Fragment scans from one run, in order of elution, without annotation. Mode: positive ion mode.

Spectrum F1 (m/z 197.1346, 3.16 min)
44.0487, 16; 53.9843, 16; 56.0293, 16; 56.9652, 33; 59.0502, 16; 70.0679, 33; 70.9589, 33; 72.0808, 16;
73.0265, 16; 75.9740, 16; 80.9504, 33; 82.0516, 16; 82.9977, 16; 97.0797, 100; 99.9799, 33; 142.9572, 33;
152.9300, 33; 197.1317, 33

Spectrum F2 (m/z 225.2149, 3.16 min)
44.0496, 21; 55.0625, 10; 56.9652, 10; 57.0724, 10; 67.9826, 10; 70.0667, 31; 72.0808, 100; 80.0375, 10;
82.0644, 10; 82.9977, 73; 96.0867, 31; 97.0604, 10; 101.0112, 79; 101.9540, 71; 105.0408, 21; 110.0599, 21;
111.0070, 42; 124.0248, 62

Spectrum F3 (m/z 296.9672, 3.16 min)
46.0683, 24; 47.0705, 12; 57.0681, 12; 73.1022, 12; 79.9131, 12; 97.8943, 12; 98.9791, 100; 108.0742, 12;
118.0678, 12; 122.0638, 24; 125.1024, 12; 140.0766, 12; 142.1618, 12; 152.9961, 12; 154.9474, 12; 172.9461, 24;
196.9482, 36; 214.9647, 65

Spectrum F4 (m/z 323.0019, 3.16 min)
59.0621, 8; 63.0388, 4; 73.0770, 8; 98.9763, 34; 104.9904, 4; 109.1051, 4; 120.9607, 4; 166.0504, 4;
167.0952, 4; 204.9425, 4; 236.0787, 4; 240.8750, 4; 240.9950, 100; 245.8891, 4; 256.9750, 8; 259.0156, 8;
305.1579, 4; 306.1997, 8

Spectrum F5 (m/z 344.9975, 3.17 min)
73.9977, 16; 88.0437, 16; 98.9735, 16; 104.9947, 100; 136.0688, 62; 143.9621, 16; 210.0907, 31; 218.9578, 16;
240.1470, 13; 240.7529, 13; 241.0059, 16; 243.9932, 13; 258.9975, 16; 285.1903, 16; 290.9626, 16; 309.0294, 16;
315.1194, 16; 328.0729, 16

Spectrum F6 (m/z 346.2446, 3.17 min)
59.0502, 33; 74.0618, 33; 85.0303, 33; 86.0989, 100; 98.9874, 100; 104.9947, 67; 136.0688, 33; 137.0657, 33;
158.0311, 33; 165.9599, 33; 181.0432, 33; 187.1545, 33; 198.0958, 33; 208.0464, 33; 210.0887, 33; 242.9866, 33;
244.7445, 33; 258.0981, 67

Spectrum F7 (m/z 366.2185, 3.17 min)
120.0798, 33; 203.9899, 33; 207.1211, 100; 216.8791, 29; 223.9478, 29; 224.8193, 29; 225.1102, 29; 225.7601, 29;
227.2576, 29; 228.2608, 29; 233.7997, 29; 234.0426, 29; 234.1458, 29; 234.8603, 29; 235.2417, 29; 236.1176, 29;
237.9698, 29; 246.0214, 33

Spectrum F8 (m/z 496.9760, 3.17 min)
112.0653, 20; 162.8497, 40; 180.9865, 20; 184.0738, 20; 256.9705, 100; 274.9760, 20; 322.0728, 17; 326.1462, 17;
327.6912, 17; 338.9857, 60; 350.0482, 20; 356.2864, 20; 358.3346, 20; 376.8796, 20; 391.7787, 20; 394.9199, 20;
401.6709, 20; 414.9723, 60

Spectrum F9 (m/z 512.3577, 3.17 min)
104.1124, 100; 171.1267, 33; 184.0795, 67; 326.8649, 29; 328.8701, 29; 333.1606, 29; 333.6636, 29; 338.7865, 29;
338.9857, 33; 340.2367, 29; 340.7060, 29; 343.6697, 29; 343.9537, 29; 346.2512, 29; 368.6770, 33; 411.0851, 33;
462.0241, 33; 512.3526, 67

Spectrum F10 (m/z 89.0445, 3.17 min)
41.0415, 75; 43.0231, 21; 44.9354, 21; 45.9891, 25; 46.9288, 21; 52.0757, 21; 54.0133, 21; 55.0563, 21;
57.0649, 25; 58.9951, 25; 59.9750, 21; 61.0123, 100; 67.9409, 21; 72.0534, 21; 79.0561, 21

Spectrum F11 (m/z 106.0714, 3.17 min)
41.0397, 50; 42.0360, 3; 43.0185, 2; 43.9554, 2; 44.9807, 6; 45.9872, 3; 46.9924, 3; 47.9744, 3;
49.0108, 3; 51.9693, 3; 53.9441, 2; 57.0681, 3; 58.0683, 6; 59.0491, 3; 61.0112, 100; 65.0361, 3;
78.0347, 3; 89.0474, 14

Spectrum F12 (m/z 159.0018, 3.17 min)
42.9733, 4; 43.9107, 4; 54.0350, 5; 54.9875, 24; 56.9652, 10; 59.9576, 5; 61.0134, 5; 71.9556, 5;
76.9276, 19; 82.0669, 5; 95.0686, 5; 98.9777, 100; 102.0591, 5; 113.0299, 5; 125.0238, 5; 130.0660, 5;
131.0697, 5; 134.8764, 5

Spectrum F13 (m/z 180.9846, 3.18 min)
54.9864, 9; 71.9520, 4; 98.9791, 100

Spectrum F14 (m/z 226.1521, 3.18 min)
53.0396, 2; 54.9864, 8; 55.9567, 2; 56.9641, 2; 59.0513, 2; 62.0098, 2; 70.0667, 2; 71.9544, 10;
73.0878, 2; 79.0573, 4; 84.0045, 4; 91.0545, 4; 98.9777, 100; 102.9712, 8; 107.0495, 4; 112.0073, 6;
120.0582, 4; 226.1552, 4

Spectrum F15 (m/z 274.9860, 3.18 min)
58.9951, 21; 67.0565, 13; 85.0329, 21; 86.0077, 37; 93.0717, 29; 97.0133, 48; 109.1037, 31; 132.0142, 78;
135.0821, 31; 141.0814, 17; 151.0622, 21; 154.1263, 57; 169.0702, 31; 177.0772, 17; 195.0908, 21; 212.1142, 100;
230.1353, 56; 258.1275, 21

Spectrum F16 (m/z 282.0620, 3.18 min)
55.9799, 10; 56.9673, 10; 86.0090, 10; 88.0529, 10; 88.9003, 10; 90.0581, 10; 98.9777, 100; 101.9995, 10;
109.0978, 10; 123.0657, 10; 124.0749, 10; 132.0126, 20; 136.0721, 20; 137.0805, 10; 154.1228, 20; 199.9913, 20;
212.1122, 20; 240.9906, 74

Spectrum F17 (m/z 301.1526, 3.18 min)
70.0679, 25; 81.0566, 25; 84.0560, 25; 98.9763, 100; 122.9239, 25; 125.0820, 25; 130.9297, 25; 136.0672, 50;
140.0334, 25; 141.1215, 25; 150.0879, 25; 151.0933, 25; 162.8569, 25; 172.9516, 25; 174.9423, 50; 196.9403, 25;
211.9996, 25; 256.9862, 50

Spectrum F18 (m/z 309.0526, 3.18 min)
42.0342, 10; 59.0621, 100; 84.0882, 5; 95.0878, 10; 98.9833, 5; 119.0226, 5; 121.0674, 5; 136.0672, 10;
137.9953, 5; 142.0043, 10; 174.0753, 5; 183.0057, 16; 184.8335, 5; 185.9951, 5; 207.9775, 5; 212.8702, 5;
227.0162, 10; 240.9950, 5

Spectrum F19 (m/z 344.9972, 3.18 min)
50.0711, 50; 98.9902, 100; 103.0682, 50; 105.0004, 100; 113.0359, 50; 130.9121, 50; 136.0656, 100; 154.0722, 50;
160.0977, 50; 174.0216, 100; 210.0968, 50; 230.7966, 50; 243.9646, 50; 263.0459, 100; 286.3496, 50; 303.7577, 50;
309.1208, 50; 328.1162, 100

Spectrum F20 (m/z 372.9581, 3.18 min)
44.9694, 20; 78.9412, 40; 123.0579, 40; 133.9249, 20; 136.0770, 20; 137.0690, 20; 163.8124, 20; 196.9167, 20;
214.9647, 80; 228.1992, 20; 235.1210, 40; 251.3001, 20; 256.9750, 100; 267.1141, 20; 270.9244, 20; 271.9687, 20;
276.7827, 20; 312.9303, 20

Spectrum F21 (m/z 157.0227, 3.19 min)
43.0553, 9; 54.9864, 43; 64.8899, 9; 65.0247, 9; 67.9026, 9; 71.0405, 11; 71.9567, 11; 74.9339, 81;
84.0817, 11; 95.0781, 11; 98.9762, 100; 112.0667, 11; 112.9208, 9; 113.9986, 9; 117.1136, 9; 130.0659, 22;
138.9593, 22; 146.8309, 11

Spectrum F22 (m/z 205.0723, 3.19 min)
41.0406, 4; 43.0443, 4; 44.0496, 13; 46.0568, 4; 46.9904, 4; 48.0435, 4; 55.0166, 4; 56.0513, 13;
57.0723, 4; 58.9951, 22; 75.0264, 13; 76.0218, 9; 85.0108, 100; 98.9818, 9; 102.0391, 41; 116.0181, 9;
146.0299, 9; 149.0222, 9

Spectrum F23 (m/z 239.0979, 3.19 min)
53.0498, 3; 54.9905, 3; 56.9651, 3; 71.9567, 3; 78.8737, 3; 80.9490, 5; 88.0502, 3; 96.9911, 3;
97.9957, 3; 98.9776, 100; 102.0391, 5; 113.0776, 3; 115.0122, 3; 116.9844, 5; 121.0998, 3; 126.0598, 3;
137.9919, 3; 143.1302, 3

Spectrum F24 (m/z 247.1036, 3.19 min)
81.0439, 12; 83.0373, 12; 84.0469, 25; 96.9911, 12; 98.1070, 12; 98.9748, 25; 103.9302, 12; 104.9989, 12;
112.0384, 12; 118.0677, 12; 133.0463, 12; 136.0671, 100; 140.0815, 12; 146.0690, 12; 148.0698, 12; 162.0846, 12;
174.0789, 12; 188.0803, 12

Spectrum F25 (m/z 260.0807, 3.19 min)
54.9864, 4; 84.9707, 4; 98.9762, 100; 136.0687, 4; 140.0249, 4; 157.0501, 4; 159.0023, 4

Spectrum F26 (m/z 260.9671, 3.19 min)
58.9821, 9; 65.8968, 5; 98.9790, 100; 99.9728, 9; 101.9483, 9; 102.9711, 9; 124.0310, 5; 141.0479, 5;
143.9856, 5; 158.0344, 5; 158.9314, 5; 160.9220, 4; 161.0468, 4; 174.9329, 5; 178.9464, 5; 206.8944, 5;
229.9006, 5; 243.0937, 5

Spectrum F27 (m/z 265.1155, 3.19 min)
82.0312, 14; 112.0429, 4; 120.0827, 3; 136.0654, 100; 148.0664, 5; 177.0658, 3; 178.0771, 12; 217.0941, 4;
230.0754, 2

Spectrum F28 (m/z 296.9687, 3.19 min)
82.0299, 13; 84.0431, 6; 87.0915, 6; 98.9776, 13; 100.1105, 6; 112.0429, 6; 119.0347, 6; 123.0859, 6;
136.0687, 100; 140.0782, 6; 148.0715, 13; 149.0273, 6; 154.9420, 13; 178.0789, 13; 196.9520, 19; 214.9604, 38;
219.1511, 37; 274.7591, 13

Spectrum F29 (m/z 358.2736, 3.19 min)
60.0827, 9; 72.9376, 3; 77.9726, 3; 81.0705, 6; 85.0303, 20; 91.0396, 3; 95.0850, 3; 98.9776, 15;
106.0745, 3; 112.0384, 3; 114.0856, 3; 119.0838, 3; 137.1380, 3; 144.1070, 3; 214.9707, 9; 256.9748, 100;
274.9851, 6; 341.1209, 9

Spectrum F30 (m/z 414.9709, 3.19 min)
56.8973, 7; 60.0577, 7; 97.0727, 7; 98.9762, 15; 104.8621, 7; 136.0343, 7; 137.9539, 7; 148.0459, 7;
157.1365, 7; 187.9569, 7; 192.0891, 7; 198.1490, 7; 205.7821, 7; 256.9748, 100; 271.0630, 7; 274.9781, 7;
279.0785, 7; 296.9524, 7

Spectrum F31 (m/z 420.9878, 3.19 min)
82.9451, 17; 104.9960, 68; 117.9883, 17; 180.9883, 17; 199.0363, 17; 208.8559, 17; 255.7394, 17; 256.9725, 100;
260.1294, 17; 262.9818, 17; 288.8972, 17; 290.2556, 17; 295.1992, 17; 333.6556, 17; 334.8838, 17; 338.6931, 17;
338.9828, 85; 341.2507, 17

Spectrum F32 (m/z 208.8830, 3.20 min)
40.9227, 86; 67.9223, 86; 71.0867, 86; 71.9544, 86; 75.9629, 86; 77.0385, 100; 81.0857, 86; 83.0616, 86;
84.9564, 86; 87.1111, 86; 92.9050, 86; 98.9832, 100; 132.0545, 100; 135.1490, 100; 137.0541, 100; 138.0232, 100;
154.9508, 100; 196.1717, 100

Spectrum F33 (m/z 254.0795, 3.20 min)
56.0492, 33; 70.0502, 33; 73.0289, 67; 82.0541, 33; 98.9790, 33; 112.0324, 33; 128.0686, 33; 132.9685, 33;
135.0248, 33; 136.0605, 33; 152.0760, 100; 158.8393, 29; 196.1461, 33; 209.1769, 33; 212.0731, 33; 213.0566, 33;
239.0722, 33; 251.9865, 33

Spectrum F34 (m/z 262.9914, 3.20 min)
97.0686, 25; 101.9539, 25; 104.9960, 100; 115.0212, 25; 130.0707, 50; 138.9179, 25; 147.0864, 25; 149.0857, 50;
150.0378, 25; 169.1761, 21; 170.0968, 21; 180.9807, 25; 199.1057, 75; 201.0917, 25; 231.0784, 25; 232.0814, 75;
233.0887, 25; 245.0896, 50

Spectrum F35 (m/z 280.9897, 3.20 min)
40.9614, 14; 67.0115, 14; 70.0290, 14; 80.0148, 14; 98.9790, 29; 102.9754, 14; 134.0614, 29; 136.0621, 100;
149.0308, 29; 150.0344, 43; 151.0379, 14; 152.0760, 58; 156.9762, 14; 165.0395, 14; 166.0792, 14; 169.7945, 14;
198.9867, 29; 263.1026, 29

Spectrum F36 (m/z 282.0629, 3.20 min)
54.0370, 11; 57.0702, 11; 59.0501, 11; 73.0649, 11; 98.9804, 100; 109.0742, 11; 115.0785, 11; 120.0843, 11;
134.1005, 22; 136.0654, 54; 137.0656, 11; 145.9229, 11; 149.0342, 11; 150.0275, 11; 152.0396, 11; 166.0901, 22;
170.0693, 22; 240.9948, 92

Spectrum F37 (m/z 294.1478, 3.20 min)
91.0249, 50; 98.9776, 100; 111.1417, 100; 115.0393, 50; 128.1147, 100; 136.0654, 100; 157.0519, 50; 161.0932, 50;
163.0864, 50; 176.9274, 43; 177.0471, 43; 178.1221, 43; 182.0486, 43; 183.0892, 43; 186.8910, 43; 202.0094, 50;
210.1292, 50; 248.1374, 50

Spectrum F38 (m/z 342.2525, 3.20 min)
67.0817, 16; 70.0690, 31; 86.0949, 16; 98.9818, 46; 109.0551, 16; 112.0518, 31; 124.8776, 16; 172.9774, 16;
173.8305, 16; 212.9274, 16; 213.9478, 16; 214.9624, 31; 215.9836, 16; 223.0252, 16; 227.1006, 16; 229.1660, 46;
240.9926, 100; 259.0041, 31

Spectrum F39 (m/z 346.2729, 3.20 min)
50.9290, 20; 85.0316, 40; 86.0962, 40; 87.0534, 20; 98.9860, 100; 103.0396, 20; 132.1029, 40; 139.0388, 20;
142.1282, 20; 200.9861, 20; 203.1416, 20; 215.8391, 20; 218.2283, 20; 225.8528, 17; 240.9948, 20; 261.0368, 20;
330.7099, 20; 346.2744, 20

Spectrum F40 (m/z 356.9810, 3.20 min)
56.8994, 33; 69.0820, 33; 71.0690, 67; 84.0920, 33; 91.0477, 33; 94.0654, 33; 98.9776, 33; 112.0488, 33;
140.8160, 33; 145.0821, 33; 147.0455, 33; 157.0801, 33; 196.9441, 33; 209.1322, 33; 214.9645, 33; 220.0049, 67;
232.2420, 33; 256.9792, 100

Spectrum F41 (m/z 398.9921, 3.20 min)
76.1014, 20; 82.9489, 20; 86.0962, 20; 111.0484, 20; 129.0549, 20; 180.1554, 20; 180.9788, 40; 201.8497, 20;
208.8924, 20; 209.2643, 40; 240.9948, 20; 256.9748, 100; 257.9692, 20; 263.2462, 20; 311.0137, 20; 317.0555, 20;
326.2398, 20; 335.8952, 20

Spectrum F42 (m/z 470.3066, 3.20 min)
44.0496, 50; 85.0691, 50; 111.9090, 50; 153.8018, 50; 230.9908, 50; 288.3171, 50; 291.1158, 50; 321.2180, 50;
329.2395, 50; 364.6804, 50; 366.2521, 50; 385.4727, 50; 398.1855, 50; 399.1957, 100; 411.0220, 50; 452.1506, 50;
455.8158, 50; 460.0020, 100

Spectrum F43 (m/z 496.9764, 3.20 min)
110.9699, 25; 129.8736, 25; 180.9864, 50; 214.0013, 25; 256.9725, 75; 262.7039, 25; 295.8660, 25; 312.9225, 25;
328.0064, 25; 338.9803, 100; 356.2940, 25; 356.9893, 25; 377.8566, 25; 387.8078, 25; 414.9891, 50; 432.9904, 25;
439.1328, 25; 443.5170, 25

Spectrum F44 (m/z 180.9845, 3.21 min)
54.9875, 7; 71.9532, 3; 98.9777, 100

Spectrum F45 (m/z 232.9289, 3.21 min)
54.9864, 8; 71.9544, 5; 98.9777, 100

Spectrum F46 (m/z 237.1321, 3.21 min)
43.9350, 6; 77.0411, 6; 87.0443, 6; 103.0582, 13; 107.0626, 6; 108.0493, 25; 111.0174, 6; 120.0829, 82;
121.0365, 6; 121.8636, 6; 125.0726, 100; 149.0275, 5; 150.1241, 6; 154.9108, 6; 181.1360, 13; 183.8204, 6;
183.9804, 6; 200.8249, 6

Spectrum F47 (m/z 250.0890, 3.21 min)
66.9714, 25; 81.0972, 25; 97.9318, 25; 98.9819, 25; 120.0906, 50; 130.0677, 25; 131.8448, 25; 134.0355, 100;
136.0590, 25; 144.1713, 25; 151.1107, 21; 154.0165, 21; 156.0761, 21; 160.9097, 21; 210.9880, 25; 223.1641, 25;
233.2264, 25; 234.7441, 25

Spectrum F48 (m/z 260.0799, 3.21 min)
53.0068, 2; 54.9844, 4; 71.0643, 2; 74.9036, 2; 76.0218, 6; 81.0364, 2; 85.0317, 2; 88.0213, 2;
90.8749, 2; 98.9763, 100; 100.9702, 4; 101.9768, 2; 112.0237, 2; 116.9921, 4; 139.0340, 4; 140.0068, 4;
157.0486, 4; 159.0043, 4

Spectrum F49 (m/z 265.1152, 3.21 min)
82.0300, 15; 84.0457, 3; 112.0415, 4; 120.0844, 2; 136.0656, 100; 148.0683, 7; 177.0697, 3; 178.0792, 13;
217.0903, 3; 223.9794, 3; 229.0940, 2

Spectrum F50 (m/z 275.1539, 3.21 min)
67.0576, 23; 69.0716, 18; 85.0304, 30; 86.0077, 50; 93.0704, 25; 97.0119, 70; 98.9777, 12; 109.1052, 27;
132.0159, 100; 135.0821, 22; 136.0672, 23; 151.0623, 32; 154.1281, 71; 169.0703, 12; 195.0889, 13; 212.1143, 70;
230.1268, 25; 258.1230, 15

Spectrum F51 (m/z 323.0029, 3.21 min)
52.9526, 6; 69.0762, 6; 73.0770, 17; 76.0108, 6; 85.0654, 6; 86.0090, 11; 97.0161, 17; 98.0793, 11;
98.9777, 38; 104.9990, 6; 132.0143, 22; 135.0789, 11; 154.1316, 11; 195.0967, 11; 212.1225, 17; 230.1311, 11;
240.9950, 100; 259.0044, 22

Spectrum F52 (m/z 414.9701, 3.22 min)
59.0610, 5; 82.9401, 5; 86.0976, 5; 98.9763, 11; 113.1017, 5; 114.9822, 5; 121.0875, 5; 136.0672, 5;
149.8728, 5; 157.1049, 5; 165.9979, 5; 181.0149, 5; 181.8876, 5; 214.9710, 5; 235.1167, 5; 240.9994, 16;
255.0210, 5; 256.9706, 100

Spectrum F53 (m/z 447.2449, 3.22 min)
44.0496, 3; 57.0724, 5; 61.0101, 5; 71.0856, 5; 85.1017, 5; 86.0989, 100; 104.0565, 5; 146.0657, 8;
149.0309, 5; 157.1402, 8; 161.0987, 8; 174.0606, 5; 185.1413, 8; 256.9683, 8; 259.1537, 5; 287.1469, 19;
320.9238, 5; 358.2017, 5

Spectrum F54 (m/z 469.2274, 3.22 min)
58.0555, 7; 85.1017, 7; 86.0976, 14; 111.9463, 7; 136.0672, 14; 139.9087, 7; 167.0044, 7; 174.0606, 7;
183.1122, 7; 184.9979, 7; 185.1393, 7; 189.9450, 7; 196.7866, 7; 205.0472, 7; 352.1840, 14; 380.1882, 14;
398.1832, 21; 469.2205, 100

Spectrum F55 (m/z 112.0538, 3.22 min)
40.0233, 4; 42.0360, 8; 43.0296, 4; 51.0123, 3; 52.0220, 8; 67.0300, 16; 68.0174, 16; 69.0482, 12;
71.0276, 4; 78.0261, 4; 79.0648, 4; 82.0504, 8; 83.0592, 8; 84.0664, 4; 94.0464, 12; 95.0262, 100;
101.9952, 4; 112.0534, 26

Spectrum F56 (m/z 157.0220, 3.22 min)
41.9177, 3; 54.9875, 20; 56.9641, 3; 58.9606, 3; 69.0470, 6; 70.0644, 6; 71.9532, 9; 74.9328, 44;
82.0529, 3; 83.0630, 3; 95.0275, 6; 98.0626, 3; 98.9777, 100; 99.8956, 3; 112.0609, 3; 115.0214, 3;
130.0677, 6; 139.0606, 3

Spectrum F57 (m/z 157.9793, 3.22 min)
41.0397, 40; 54.9896, 20; 55.9273, 20; 56.9673, 20; 57.9335, 40; 58.0491, 20; 59.0880, 20; 64.9376, 20;
70.0656, 40; 71.9592, 20; 72.0821, 40; 81.0718, 20; 84.0857, 20; 98.0974, 20; 98.9777, 100; 126.9705, 20;
128.9657, 20; 130.0677, 60

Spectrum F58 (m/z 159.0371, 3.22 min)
41.0388, 6; 43.0194, 6; 44.9948, 6; 54.9864, 20; 56.9652, 7; 71.0513, 7; 71.9556, 13; 76.9301, 26;
82.0911, 7; 95.0618, 7; 98.9763, 100; 111.0930, 7; 116.0622, 7; 123.0642, 7; 136.0230, 7; 141.1081, 7;
143.0665, 7; 152.1646, 7

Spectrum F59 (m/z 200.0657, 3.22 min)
54.9864, 6; 76.9288, 3; 98.9777, 100

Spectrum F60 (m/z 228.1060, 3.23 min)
69.0459, 3; 73.0289, 3; 95.0262, 4; 112.0534, 100

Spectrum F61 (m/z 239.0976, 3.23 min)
45.0354, 3; 56.9673, 5; 65.9665, 3; 67.9374, 3; 71.0489, 5; 80.9504, 3; 83.0476, 3; 94.0437, 3;
95.0275, 8; 98.9763, 100; 112.0519, 44; 116.9861, 3; 119.0640, 3; 126.0537, 3; 127.0703, 3; 137.9838, 3;
138.9959, 3; 156.9693, 3

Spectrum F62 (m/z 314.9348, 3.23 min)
54.9885, 5; 59.0589, 5; 61.0112, 5; 65.9425, 5; 98.9777, 100; 109.9082, 5; 150.8223, 5; 174.9201, 5;
197.0962, 5; 202.9496, 5; 214.9689, 5; 218.0770, 9; 227.2662, 5; 232.9303, 23; 237.1511, 5; 241.2525, 5;
250.9439, 9; 256.9751, 27

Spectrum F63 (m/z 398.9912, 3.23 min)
98.9763, 40; 119.8966, 20; 121.0860, 20; 138.0861, 40; 149.0138, 20; 161.1540, 20; 184.0720, 20; 214.9545, 20;
232.9238, 20; 239.0746, 20; 256.9773, 100; 274.9831, 20; 293.2013, 20; 296.9722, 40; 306.2170, 20; 314.9398, 20;
321.2209, 20; 374.1944, 40

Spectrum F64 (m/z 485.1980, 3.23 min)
41.9686, 100; 73.9929, 100; 101.0663, 100; 178.2255, 100; 207.1555, 100; 256.9728, 100; 298.3494, 100; 309.6994, 100;
321.8207, 100; 342.1161, 100; 368.2994, 100; 388.9410, 100; 395.0653, 100; 396.0799, 100; 414.1512, 100; 444.1274, 100;
457.1615, 100; 467.1648, 100

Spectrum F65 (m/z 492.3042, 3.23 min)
86.0963, 100; 98.0598, 7; 99.0448, 7; 108.9438, 7; 112.0564, 7; 115.0877, 7; 146.0776, 7; 157.0838, 7;
161.0987, 28; 174.0680, 14; 184.0758, 7; 185.1393, 21; 256.9751, 14; 259.1559, 14; 274.1913, 14; 287.1589, 90;
330.1994, 14; 358.1910, 21

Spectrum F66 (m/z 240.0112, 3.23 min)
73.0314, 67; 98.9791, 100; 112.0817, 33; 116.0107, 33; 145.1703, 33; 152.0155, 29; 153.0518, 29; 155.9445, 29;
156.1201, 29; 157.0292, 33; 157.9834, 29; 160.1245, 29; 161.9328, 29; 165.0198, 29; 167.0571, 29; 168.9314, 29;
178.0867, 33; 233.9610, 33

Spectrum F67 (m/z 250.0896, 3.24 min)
57.0342, 33; 79.0474, 33; 98.9777, 67; 101.0635, 33; 114.0678, 33; 130.0661, 33; 134.0388, 100; 136.0672, 33;
149.0996, 33; 162.0491, 29; 163.8053, 29; 164.0230, 29; 167.1207, 29; 187.1065, 33; 188.1210, 33; 207.1637, 33;
228.2906, 33; 232.1823, 67

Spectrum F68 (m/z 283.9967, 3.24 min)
98.9791, 2; 124.0093, 5; 136.0656, 100; 137.0691, 3; 148.0649, 7; 192.0602, 3; 194.0656, 2; 242.9889, 2;
266.0977, 6

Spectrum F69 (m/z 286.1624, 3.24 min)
46.0635, 5; 59.0589, 22; 83.0861, 5; 85.0304, 11; 98.9735, 5; 108.8734, 5; 112.0549, 100; 124.0046, 5;
127.9050, 5; 135.1116, 5; 136.0672, 27; 137.0609, 5; 153.1004, 5; 186.8260, 5; 188.8040, 5; 196.9503, 5;
204.0382, 5; 222.1386, 5

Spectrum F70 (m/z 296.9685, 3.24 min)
59.0545, 15; 81.0124, 15; 98.9805, 15; 99.9729, 15; 112.0534, 15; 131.0392, 15; 145.0637, 15; 148.0683, 15;
154.9405, 15; 165.8875, 15; 170.8659, 15; 172.9443, 31; 188.9759, 15; 189.1672, 15; 196.9483, 62; 207.1333, 31;
214.9586, 100; 219.1576, 46

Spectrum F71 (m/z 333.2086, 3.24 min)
42.0342, 50; 59.0621, 100; 71.0608, 25; 72.0928, 25; 96.8736, 25; 98.9875, 75; 101.0282, 25; 169.0740, 50;
192.1848, 25; 198.0444, 25; 204.0322, 25; 213.0528, 25; 214.9607, 50; 216.0851, 25; 275.1579, 25; 282.0544, 25;
288.2674, 25; 310.2512, 25

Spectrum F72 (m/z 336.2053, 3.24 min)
46.0645, 100; 57.9902, 50; 59.0599, 50; 72.0821, 100; 91.0492, 50; 98.9763, 100; 120.0829, 100; 137.0559, 50;
143.1186, 100; 149.0292, 50; 176.9127, 50; 190.9128, 50; 223.9731, 50; 232.9518, 50; 234.9229, 50; 240.9645, 50;
242.2162, 50; 276.1099, 100

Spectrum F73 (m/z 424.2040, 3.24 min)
86.1003, 20; 89.0594, 20; 101.0395, 20; 129.0679, 20; 142.9169, 20; 157.8845, 20; 225.2600, 20; 238.8248, 20;
240.9907, 20; 256.0298, 20; 287.0279, 20; 303.1801, 20; 327.1446, 40; 336.1404, 20; 362.8635, 20; 364.0397, 20;
371.2073, 40; 424.2102, 100

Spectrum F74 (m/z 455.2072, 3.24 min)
91.9296, 3; 112.0534, 100; 113.0823, 7; 115.1495, 3; 117.9930, 3; 146.0861, 3; 163.0956, 3; 164.9223, 3;
211.8360, 3; 228.1038, 3; 249.1771, 3; 256.9616, 3; 265.1083, 3; 275.1393, 3; 284.9863, 3; 312.9254, 3;
372.9503, 7; 409.6589, 7

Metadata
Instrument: ABI Sciex 6600 TripleTOF
Study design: Untargeted metabolomics of MCF-7 breast cancer cells comparing control cells with YEATS4 knockdown cells. The study tests how this histone crotonylation reader affects fatty acid metabolism. Pooled QC samples were also run.
This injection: run type: pooled QC; material: Breast cancer cells; sample source: MCF-7 cell; treatment: quality control; chromatography: Reversed phase; ACQUITY UPLC BEH Amide (100 x 2.1mm,1.7um)
Dataset: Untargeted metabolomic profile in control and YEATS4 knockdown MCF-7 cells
